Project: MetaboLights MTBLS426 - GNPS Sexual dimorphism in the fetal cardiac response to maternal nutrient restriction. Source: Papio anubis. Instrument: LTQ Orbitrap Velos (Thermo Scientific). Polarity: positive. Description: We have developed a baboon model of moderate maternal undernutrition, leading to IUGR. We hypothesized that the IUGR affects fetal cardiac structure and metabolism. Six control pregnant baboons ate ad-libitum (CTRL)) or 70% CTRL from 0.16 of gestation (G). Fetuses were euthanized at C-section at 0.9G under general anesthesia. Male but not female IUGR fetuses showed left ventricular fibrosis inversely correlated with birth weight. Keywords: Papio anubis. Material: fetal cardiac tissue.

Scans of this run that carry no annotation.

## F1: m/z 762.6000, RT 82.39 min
184.0246/1.00,
185.0398/0.17,
186.0910/0.09,
621.6758/0.16,
639.6232/0.07,
663.5243/0.07,
719.6248/0.10,
744.6743/0.13,
745.8301/0.10

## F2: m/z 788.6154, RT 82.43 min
183.9575/1.00,
185.0529/0.07,
647.5923/0.04,
728.8774/0.04,
729.5934/0.32,
730.6625/0.05,
770.7982/0.08,
771.6917/0.05

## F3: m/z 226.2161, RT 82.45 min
86.1171/0.44,
97.1189/0.04,
123.1182/0.09,
141.1283/0.12,
150.1846/0.10,
164.1990/0.13,
166.0178/1.00,
167.1752/0.21,
168.1914/0.10,
180.1247/0.12,
184.1097/0.28,
185.1517/0.15,
194.1960/0.11,
197.9951/0.22,
208.1643/0.67,
209.0858/0.26

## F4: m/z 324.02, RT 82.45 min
222.9766/0.18,
264.0031/0.42,
264.9869/1.00

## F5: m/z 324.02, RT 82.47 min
137.0519/0.10,
172.2245/0.05,
179.1931/0.06,
193.2169/0.12,
205.2552/0.05,
220.1664/0.11,
238.2696/0.05,
250.1906/0.12,
260.2816/0.06,
263.1994/0.20,
264.1078/0.42,
265.1772/0.47,
266.2046/0.22,
267.3036/0.09,
275.2662/0.08,
277.2728/0.07,
278.3167/0.15,
282.1894/0.17,
296.2745/0.05,
306.2766/1.00,
307.1870/0.57,
312.2337/0.05

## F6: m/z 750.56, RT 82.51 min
184.0616/0.07,
361.3922/0.23,
364.3954/0.27,
387.4373/0.12,
390.3403/1.00,
392.4113/0.12,
609.7095/0.13,
626.7753/0.36,
652.8270/0.04,
663.7780/0.04,
690.5685/0.05,
707.7423/0.10,
732.7023/0.35,
733.5176/0.05

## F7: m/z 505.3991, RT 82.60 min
153.0671/0.07,
322.0767/0.07,
367.4388/0.07,
375.2627/0.06,
378.4234/0.05,
403.4262/0.10,
413.7834/0.09,
421.4432/0.06,
423.4227/0.06,
443.4597/0.16,
444.4831/0.10,
445.4828/0.29,
447.3072/0.33,
459.3531/0.06,
460.9587/0.06,
463.3947/0.08,
469.4682/0.08,
486.8872/0.15,
487.5904/1.00,
488.5543/0.35,
496.8310/0.13,
497.4711/0.07

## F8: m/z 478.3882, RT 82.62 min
233.1805/0.10,
293.2840/0.09,
337.2790/0.23,
339.2111/0.12,
344.3115/0.17,
360.1158/0.09,
367.2136/0.11,
372.1041/0.14,
394.0851/0.25,
404.4615/0.24,
405.4090/0.13,
418.4117/0.62,
419.3962/0.38,
420.2844/0.33,
421.2114/0.41,
425.4154/0.15,
436.3942/0.10,
442.4079/0.09,
459.7123/0.12,
460.3740/1.00,
461.3440/0.68,
469.8489/0.09

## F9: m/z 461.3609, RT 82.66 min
83.0733/0.05,
85.0874/0.33,
99.0827/0.56,
141.1049/0.87,
148.9765/0.11,
155.1517/0.67,
275.3227/0.06,
287.3129/0.08,
289.1183/0.96,
301.6992/0.11,
303.1990/1.00,
307.2982/0.28,
321.2844/0.48,
329.2188/0.06,
355.1270/0.06,
401.3489/0.26,
403.3305/0.45,
404.3354/0.06,
443.5117/0.53,
444.4738/0.18,
445.2714/0.05,
452.4184/0.05

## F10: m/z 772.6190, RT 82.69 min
183.9916/1.00,
412.2902/0.05,
504.3643/0.05,
631.7413/0.29,
632.6880/0.05,
649.5682/0.07,
674.5232/0.04,
712.7583/0.06,
714.7654/0.05,
729.5839/0.49,
730.5930/0.15,
754.7410/0.14,
755.7557/0.16

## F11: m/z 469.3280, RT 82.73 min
170.9878/0.08,
185.0515/0.06,
213.1281/0.06,
287.2536/0.06,
307.1998/0.05,
311.1857/0.06,
329.2595/1.00,
330.3325/0.23,
337.3176/0.14,
381.3313/0.05,
385.2171/0.05,
409.3875/0.31,
410.3221/0.11,
411.3449/0.08,
430.5248/0.09,
439.1677/0.08,
440.1232/0.06,
450.4494/0.07,
451.5072/0.48,
452.5125/0.46,
460.2369/0.08,
461.2410/0.13

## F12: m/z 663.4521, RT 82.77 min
439.2033/0.13,
495.2654/1.00,
551.3282/0.72,
607.3903/0.19

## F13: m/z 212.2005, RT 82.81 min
72.0982/0.88,
86.0763/0.71,
87.9368/0.23,
122.0200/0.21,
123.0959/0.25,
124.1060/0.05,
137.9936/0.24,
152.1665/1.00,
153.0456/0.15,
168.1714/0.10,
169.0248/0.14,
170.0656/0.33,
176.1002/0.37,
177.1478/0.06,
185.0410/0.23,
194.2191/0.86,
195.2343/0.44

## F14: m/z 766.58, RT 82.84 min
184.0242/0.63,
493.6503/0.06,
526.5144/0.07,
625.6456/0.85,
626.5923/0.05,
707.6231/1.00,
708.6494/0.11,
723.7351/0.14,
749.0671/0.07,
749.7318/0.10

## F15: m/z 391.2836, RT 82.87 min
71.0331/0.09,
113.0401/0.28,
148.9579/1.00,
166.9747/0.20,
261.1187/0.11,
279.1682/0.91,
373.4445/0.05

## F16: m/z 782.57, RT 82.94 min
183.9866/0.15,
599.5472/0.19,
722.6623/0.04,
723.5928/1.00,
724.6483/0.07

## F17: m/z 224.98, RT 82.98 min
97.0270/0.14,
99.0208/0.13,
115.0520/0.06,
123.1051/0.13,
124.1635/0.10,
138.0532/0.05,
147.1894/0.05,
149.0870/0.05,
164.0641/0.09,
165.1367/0.12,
179.0382/1.00,
183.1647/0.16,
183.9923/0.39,
189.1798/0.04,
197.1040/0.16,
207.1260/0.84,
208.1344/0.17,
209.1398/0.06

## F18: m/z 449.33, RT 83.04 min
99.1090/0.27,
109.1438/0.09,
141.1040/1.00,
142.0963/0.35,
143.1070/0.22,
150.1619/0.10,
262.1147/0.11,
290.3425/0.41,
291.3211/0.56,
307.3569/0.20,
309.2372/0.51,
337.4046/0.13,
389.2802/0.77,
390.2112/0.12,
391.2621/0.64,
404.4272/0.09,
413.6736/0.27,
414.4090/0.11,
419.9738/0.28,
420.7113/0.11,
432.4013/0.27,
433.3665/0.22

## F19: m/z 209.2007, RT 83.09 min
83.0762/0.07,
100.1127/0.04,
103.9105/0.05,
111.0049/0.07,
121.0778/0.06,
129.0054/0.14,
147.9400/0.04,
149.0518/0.57,
151.0736/0.06,
163.1213/0.15,
167.1122/0.59,
173.1785/0.09,
181.1949/0.18,
191.1463/1.00

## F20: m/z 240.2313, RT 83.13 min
86.1132/0.38,
100.1401/0.56,
136.0938/0.05,
141.1861/0.07,
155.0843/0.08,
168.1127/0.09,
180.1819/0.36,
181.1211/0.55,
182.0470/1.00,
194.1927/0.11,
197.2037/0.05,
198.0698/0.11,
199.1111/0.06,
222.1897/0.57

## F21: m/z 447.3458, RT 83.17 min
85.0383/0.24,
99.1273/0.21,
141.0603/0.78,
148.9530/0.07,
289.0778/1.00,
307.1745/0.38,
429.4608/0.04

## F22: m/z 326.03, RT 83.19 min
209.2370/0.08,
252.1667/0.05,
263.2401/0.12,
265.9919/1.00,
266.9608/0.32,
268.2106/0.14,
269.1670/0.14,
281.2271/0.06,
283.2458/0.10,
284.1923/0.05,
291.2691/0.05,
298.1986/0.04,
307.3177/0.17,
308.3298/0.40,
309.3211/0.19

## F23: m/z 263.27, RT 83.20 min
132.1382/1.00,
179.0270/0.05,
205.0062/0.11,
220.9752/0.11,
222.9765/0.33

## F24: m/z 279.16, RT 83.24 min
95.0854/0.34,
109.0639/0.22,
149.0232/1.00,
261.0593/0.48,
277.1693/0.25

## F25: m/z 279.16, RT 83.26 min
137.1381/0.07,
149.0352/0.36,
163.1490/0.04,
166.9944/0.42,
205.1326/1.00,
221.2768/0.10,
233.1723/0.06,
237.2097/0.05,
243.1951/0.13,
261.2303/0.49,
262.2747/0.06

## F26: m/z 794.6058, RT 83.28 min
183.9867/0.39,
521.6126/0.08,
523.6119/0.20,
526.4283/0.06,
535.5822/0.05,
549.6066/0.07,
551.7369/0.04,
611.6943/0.04,
652.8442/0.05,
653.6674/1.00,
735.7314/0.85,
736.7082/0.09,
777.7484/0.05

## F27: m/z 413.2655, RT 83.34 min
170.9827/0.07,
301.1456/1.00,
302.2263/0.09,
353.2975/0.07,
355.1221/0.06,
395.4456/0.16

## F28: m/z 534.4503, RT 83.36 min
297.2841/0.15,
353.3514/0.15,
408.4158/0.17,
409.3393/0.19,
439.3996/0.32,
446.6501/0.18,
449.1952/0.23,
452.4259/0.15,
453.3773/0.14,
472.6517/0.29,
473.8808/0.24,
474.8687/0.42,
475.4902/0.27,
476.3867/0.27,
479.3213/0.15,
498.5015/0.28,
499.5096/0.32,
515.9241/0.20,
517.6147/1.00,
518.4608/0.18,
525.4677/0.35,
526.3541/0.16

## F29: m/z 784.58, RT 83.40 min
184.0096/1.00,
184.8568/0.05,
601.6465/0.13,
724.7683/0.12,
725.7031/0.80,
739.9973/0.05,
766.8188/0.09,
767.6405/0.07

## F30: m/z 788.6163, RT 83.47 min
184.0043/1.00,
185.0143/0.04,
729.6048/0.39,
745.6393/0.07,
770.8315/0.09
